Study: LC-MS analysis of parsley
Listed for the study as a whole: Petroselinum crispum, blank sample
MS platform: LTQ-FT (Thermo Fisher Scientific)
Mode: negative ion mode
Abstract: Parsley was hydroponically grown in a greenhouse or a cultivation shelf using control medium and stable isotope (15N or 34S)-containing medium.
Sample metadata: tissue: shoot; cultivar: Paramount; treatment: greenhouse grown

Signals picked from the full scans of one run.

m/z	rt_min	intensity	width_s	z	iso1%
220.1471	74.29	3.9e4	23	1	12
609.3407	74.29	2.3e4	18	1	39
625.3143	74.29	1.7e4	17	1	33
221.1550	74.41	4.5e4	11	1	15
779.4571	74.44	2.7e4	16	1	42
531.2810	74.51	7.4e4	19	1	22
251.0716	74.51	5.6e4	28	-	-
251.0717	74.83	4.2e4	11	-	-
474.2624	74.97	9.3e4	20	1	20
562.3149	75.44	5.4e4	20	1	26
251.0717	75.44	3.4e4	98	-	-
964.4467	75.54	1.8e4	17	1	47
833.4428	76.23	7.2e4	17	1	42
641.3544	76.23	4.4e4	58	1	35
447.2390	76.23	1.9e4	17	1	23
677.3750	76.41	8.6e4	20	1	32
713.2592	76.84	7.7e4	17	1	37
505.2806	77.42	8.3e4	27	1	24
1467.4068	77.52	2.8e4	18	3	263
279.1605	77.77	1.9e4	29	1	18
723.3797	77.92	5.1e4	20	1	33
533.2966	78.06	9.5e4	20	1	25
487.2915	78.06	1.7e4	20	1	26
279.2332	78.38	3.1e4	22	1	20
433.2597	79.12	2.2e4	20	1	27
397.1355	79.50	2.4e4	19	1	14
753.3002	79.50	2.0e4	11	1	30
1353.7651	79.55	1.7e4	16	1	67
1130.6606	79.64	6.3e4	16	1	55
953.5633	79.68	3.9e4	16	1	46
279.2333	79.68	2.1e4	22	1	19
483.2731	80.05	2.9e4	111	-	-
853.4218	80.10	4.0e4	20	1	36
504.3099	80.59	4.7e4	26	1	24
513.3071	81.16	7.9e4	20	1	26
277.2177	81.16	2.3e4	20	1	20
653.3751	81.39	7.6e4	20	1	28
1083.6633	82.01	5.6e4	16	1	57
559.3124	82.35	4.7e4	21	1	29
709.2278	82.44	7.7e4	18	1	36
655.3697	82.84	2.7e4	19	1	35
863.4943	83.18	3.8e4	22	1	52
371.2229	83.38	2.5e4	17	1	21
884.5282	83.42	1.8e4	19	1	55
255.2333	83.58	2.0e4	18	1	20
905.5623	83.62	4.7e4	18	1	45
741.4057	84.77	3.9e4	20	1	36
695.4009	84.77	3.4e4	20	1	34
540.3309	84.96	2.3e4	26	1	21
841.4945	85.60	2.8e4	27	1	43
795.4896	85.60	1.7e4	27	1	40
478.2941	85.95	4.1e4	38	1	21
773.4321	86.09	4.7e4	32	1	37
695.4009	86.14	2.2e4	29	1	38
515.3229	86.34	2.3e4	21	1	23
674.4043	86.34	1.9e4	21	1	33
681.3855	86.53	4.0e4	18	1	31
480.3097	86.96	9.2e4	30	1	21
1035.6624	87.01	5.3e4	22	1	50
520.2686	87.01	1.9e4	52	1	22
566.3463	87.85	5.4e4	26	1	25
685.3803	89.42	4.2e4	24	1	35
459.2754	89.66	2.0e4	29	1	26
566.3462	89.81	8.2e4	41	1	25
537.3283	90.44	1.9e4	23	1	23
674.4040	90.44	1.8e4	26	1	32
459.2754	90.44	1.8e4	26	1	24
483.2731	91.02	2.1e4	151	-	-
650.4040	91.21	1.8e4	26	1	31
753.4063	91.26	2.2e4	20	1	36
869.4898	92.04	7.4e4	55	1	48
804.5060	92.38	1.9e4	11	1	49
711.3961	92.57	2.5e4	21	1	37
927.4960	92.77	1.9e4	47	1	49
757.4369	94.19	9.1e4	32	1	34
447.2242	95.35	1.7e4	36	1	23
715.3831	95.39	4.6e4	37	1	31
691.4063	95.91	4.6e4	23	1	33
663.4270	96.06	2.2e4	23	1	38
679.4066	96.91	2.4e4	37	1	35
845.4844	97.15	2.1e4	17	1	43
845.4844	97.75	6.1e4	20	1	50
845.4841	98.41	4.2e4	19	1	52
823.4845	98.41	1.8e4	25	1	46
1088.7954	98.50	3.4e4	11	1	73
804.5060	98.50	2.3e4	11	1	43
804.5057	99.37	7.4e4	11	1	45
1078.7681	99.37	2.0e4	11	1	88
854.4888	99.37	2.0e4	11	1	46
821.4690	99.46	2.4e4	19	1	41
801.5160	99.51	1.9e4	24	1	46
681.4220	99.55	4.3e4	27	1	41
727.4270	99.69	3.0e4	24	1	36
661.4110	99.69	1.8e4	60	-	-
739.4270	100.14	2.3e4	16	1	42
811.4401	100.18	1.8e4	13	1	35
447.2521	100.26	8.4e4	120	1	18
785.4691	100.26	3.3e4	17	1	38
743.4865	100.30	3.6e4	125	-	-
707.4659	100.30	1.8e4	165	-	-
